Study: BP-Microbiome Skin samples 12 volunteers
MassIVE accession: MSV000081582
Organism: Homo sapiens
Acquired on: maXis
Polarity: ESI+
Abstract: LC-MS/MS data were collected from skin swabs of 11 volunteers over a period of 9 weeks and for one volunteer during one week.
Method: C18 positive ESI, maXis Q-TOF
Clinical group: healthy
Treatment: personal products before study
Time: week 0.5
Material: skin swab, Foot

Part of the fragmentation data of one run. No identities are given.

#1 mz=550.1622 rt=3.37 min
mz,intensity
550.162,999
540.496,349
248.140,316
507.323,316
435.439,273
95.049,259
301.049,254
338.114,254
407.230,254
453.095,254
535.316,254
537.508,250
145.063,245
433.963,226
151.980,212
137.023,207
348.090,207
531.240,207
481.283,203
513.160,198
527.996,198
133.970,193

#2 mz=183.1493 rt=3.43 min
mz,intensity
141.959,999
183.145,601
149.068,477
122.123,431
120.143,403
165.121,397
177.987,335
156.138,318
165.970,284
131.974,278
159.964,261
113.964,233
151.048,233
140.102,108
170.068,102

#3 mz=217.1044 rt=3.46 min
mz,intensity
217.107,999
125.094,595
113.037,547
198.983,476
198.160,468
182.087,444
181.079,420
201.110,412
183.137,396
183.097,349
80.949,341
154.085,270
141.109,214
189.090,151
142.817,55

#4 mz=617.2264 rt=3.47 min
mz,intensity
145.047,999
614.564,895
236.882,856
375.183,843
228.119,830
163.076,766
413.237,766
351.172,752
521.013,739
548.241,713
321.206,674
183.067,661
527.184,661
282.953,648
289.046,648
337.103,623
182.089,610
204.046,610
385.215,610
389.146,597
108.054,584
487.194,584

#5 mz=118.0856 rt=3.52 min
mz,intensity
118.086,999
113.964,108

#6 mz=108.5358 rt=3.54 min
mz,intensity
98.510,999
86.507,774

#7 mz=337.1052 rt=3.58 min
mz,intensity
337.108,999
290.100,295
315.065,244
233.926,239
335.196,225
275.175,220
181.128,216
89.061,211
320.152,183
303.185,178
194.982,174
335.270,160
299.207,150
321.174,145
266.084,94

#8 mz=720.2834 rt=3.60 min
mz,intensity
181.049,999
325.089,627
331.154,591
343.100,591
182.050,474
344.103,452
131.089,438
255.100,438
469.232,438
219.065,430
435.244,430
443.453,430
201.095,423
640.010,423
345.107,416
417.179,416
520.650,401
349.196,379
314.099,372
595.048,372
579.219,357
287.118,350

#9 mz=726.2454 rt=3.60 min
mz,intensity
647.687,999
405.987,805
505.069,683
204.071,673
375.172,653
203.028,642
233.085,612
579.191,591
533.176,581
213.034,561
357.262,541
474.093,541
188.077,510
464.961,490
381.203,479
227.066,469
510.080,469
563.312,469
185.055,459
290.144,459
466.922,459
671.061,459

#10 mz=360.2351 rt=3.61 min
mz,intensity
163.076,999
226.949,479
101.058,390
283.093,360
177.063,355
164.078,343
307.189,331
105.031,319
159.117,319
203.107,313
167.068,307
301.032,301
169.858,296
313.219,290
158.088,284
342.203,284
138.056,278
341.163,272
327.148,266
325.194,260
207.104,248
305.210,248

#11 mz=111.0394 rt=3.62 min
mz,intensity
99.010,999
111.039,956
99.040,228
96.005,214

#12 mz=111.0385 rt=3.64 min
mz,intensity
98.512,999
99.010,453
99.513,236
100.454,81
109.418,23

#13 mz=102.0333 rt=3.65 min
mz,intensity
88.023,999
97.028,914
94.040,312

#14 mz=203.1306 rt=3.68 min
mz,intensity
187.132,999
184.993,272
187.002,250
169.120,238
178.943,204
110.087,108

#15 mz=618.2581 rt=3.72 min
mz,intensity
618.261,999
145.087,320
581.259,302
233.142,288
485.199,284
335.107,279
133.045,274
465.055,274
189.051,266
501.167,266
295.150,252
295.098,248
366.661,248
127.033,243
200.008,243
235.098,243
260.106,243
499.148,238
445.103,234
235.125,230
473.275,220
568.315,207

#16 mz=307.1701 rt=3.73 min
mz,intensity
171.077,999
159.012,881
107.050,841
131.052,789
131.087,789
151.123,776
175.116,776
237.984,749
123.129,736
288.139,723
107.068,697
291.150,670
248.175,579
289.146,579
136.073,513
230.983,513
305.133,513
192.111,500
215.137,500
273.184,486
289.173,486
291.187,486

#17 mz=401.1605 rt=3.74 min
mz,intensity
383.150,999
330.107,849
167.072,686
308.103,619
307.109,557
245.137,517
331.119,449
356.204,449
384.160,449
155.098,442
117.090,435
195.064,435
315.090,435
356.129,428
120.091,421
141.090,415
353.095,401
236.050,387
367.205,387
384.108,387
175.074,380
326.113,380

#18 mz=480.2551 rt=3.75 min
mz,intensity
441.154,999
265.103,843
167.069,578
205.086,554
137.058,350
383.163,350
107.048,336
145.049,327
305.168,322
328.105,312
283.171,298
218.086,294
356.076,284
181.125,275
402.199,270
464.233,270
442.200,265
349.200,260
408.241,256
129.069,251
266.110,251
330.121,251

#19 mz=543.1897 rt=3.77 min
mz,intensity
125.029,999
498.985,537
325.231,487
95.088,479
441.145,479
453.151,479
508.004,479
328.209,470
283.147,445
293.019,437
540.310,428
181.072,420
419.094,403
509.991,403
221.150,395
344.941,395
440.298,395
507.512,395
467.296,378
263.070,369
273.148,344
371.121,344

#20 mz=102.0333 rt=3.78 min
mz,intensity
88.022,999
97.029,537
84.959,302

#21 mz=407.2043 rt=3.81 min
mz,intensity
407.206,999
251.123,774
203.091,445
178.117,425
217.162,393
260.077,393
373.182,393
324.184,374
248.109,361
293.145,361
185.082,348
299.187,335
358.970,329
125.000,316
391.223,316
357.131,303
233.079,290
235.101,290
223.064,277
281.176,258
299.331,258
311.041,258

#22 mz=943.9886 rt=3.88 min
mz,intensity
943.994,999
250.133,473
209.089,426
768.252,393
847.763,386
473.159,373
214.059,366
488.283,366
615.145,366
895.124,353
668.915,346
234.093,333
389.185,326
437.187,326
363.114,320
778.729,320
180.035,313
345.125,313
663.389,313
527.951,306
810.195,306
771.197,300

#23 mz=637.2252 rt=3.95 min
mz,intensity
637.219,999
440.141,332
271.098,233
305.130,233
285.100,219
359.134,219
384.010,209
169.102,188
552.755,181
282.080,178
420.172,178
496.656,178
123.116,164
184.066,164
358.184,164
371.113,164
440.206,161
541.202,157
297.120,154
309.175,154
339.110,154
353.201,150

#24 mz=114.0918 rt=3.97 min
mz,intensity
114.091,999
92.040,233

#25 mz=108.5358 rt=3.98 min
mz,intensity
98.512,999
97.513,394

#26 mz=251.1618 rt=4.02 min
mz,intensity
251.160,999
80.961,514
123.118,478
227.981,443
160.016,408
199.149,373
206.116,366
169.141,345
191.069,338
223.049,338
214.921,317
140.069,281

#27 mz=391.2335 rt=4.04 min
mz,intensity
373.224,999
175.095,664
149.022,622
167.037,513
245.147,513
213.117,472
375.283,452
257.080,431
85.098,410
139.076,383
227.129,376
246.124,376
231.129,370
189.112,349
272.107,349
389.189,349
227.165,342
355.205,329
241.064,315
389.248,308
203.127,301
341.200,287

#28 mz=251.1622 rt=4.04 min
mz,intensity
251.160,999
193.143,355
149.097,290
153.099,278
149.063,272

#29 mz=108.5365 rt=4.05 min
mz,intensity
98.513,999
97.516,495
98.664,495
90.945,403
98.599,257
98.678,193

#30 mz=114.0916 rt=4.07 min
mz,intensity
114.090,999
113.018,251
